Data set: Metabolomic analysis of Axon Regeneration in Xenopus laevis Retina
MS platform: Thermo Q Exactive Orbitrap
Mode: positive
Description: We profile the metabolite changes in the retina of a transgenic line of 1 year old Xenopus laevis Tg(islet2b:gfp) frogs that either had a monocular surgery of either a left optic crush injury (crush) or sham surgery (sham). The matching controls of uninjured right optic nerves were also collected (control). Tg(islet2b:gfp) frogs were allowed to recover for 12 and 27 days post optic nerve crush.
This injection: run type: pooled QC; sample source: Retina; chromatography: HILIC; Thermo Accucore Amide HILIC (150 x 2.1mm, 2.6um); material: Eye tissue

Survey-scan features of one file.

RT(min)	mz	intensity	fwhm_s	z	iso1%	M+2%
3.31	744.551	1.2e5	9	-	-	-
3.31	96.058	1.1e5	10	-	-	-
3.31	755.539	1.1e5	9	-	-	-
3.34	786.598	9.8e5	16	-	-	-
3.34	706.536	7.5e5	13	-	-	-
3.34	756.551	6.5e5	16	-	-	-
3.34	84.508	5.4e5	14	-	-	-
3.34	81.394	5.3e5	12	-	-	-
3.34	718.572	5.1e5	9	1	48	-
3.34	704.520	3.6e5	26	-	-	-
3.34	744.588	2.5e5	14	-	-	-
3.34	84.620	2.3e5	5	-	-	-
3.34	748.610	2.1e5	9	-	-	-
3.34	81.505	2.1e5	15	-	-	-
3.34	84.284	1.9e5	6	-	-	-
3.34	89.393	1.4e5	5	-	-	-
3.34	440.266	1.1e5	13	-	-	-
3.34	89.505	1.0e5	6	-	-	-
3.34	343.294	1.0e5	42	-	-	-
3.34	708.542	9.5e4	8	-	-	-
3.36	200.165	3.7e5	26	-	-	-
3.36	788.614	3.5e5	15	1	59	-
3.36	198.185	1.4e5	15	-	-	-
3.36	123.055	9.5e4	12	-	-	-
3.38	764.556	9.9e4	9	-	-	-
3.40	707.539	3.5e5	18	-	-	-
3.40	746.567	3.3e5	14	-	-	-
3.40	101.107	1.2e5	13	-	-	-
3.45	71.024	6.2e5	99	-	-	-
3.47	84.058	8.0e5	21	-	-	-
3.47	96.064	7.4e5	108	-	-	-
3.47	82.048	6.8e5	10	-	-	-
3.47	143.081	1.7e5	15	-	-	-
3.47	79.042	1.3e5	9	-	-	-
3.48	650.437	1.2e5	23	-	-	-
3.50	548.273	1.3e5	19	-	-	-
3.50	555.362	1.2e5	31	-	-	-
3.52	299.313	1.9e5	5	-	-	-
3.52	83.069	1.5e5	18	-	-	-
3.54	219.148	1.2e6	12	1	12	-
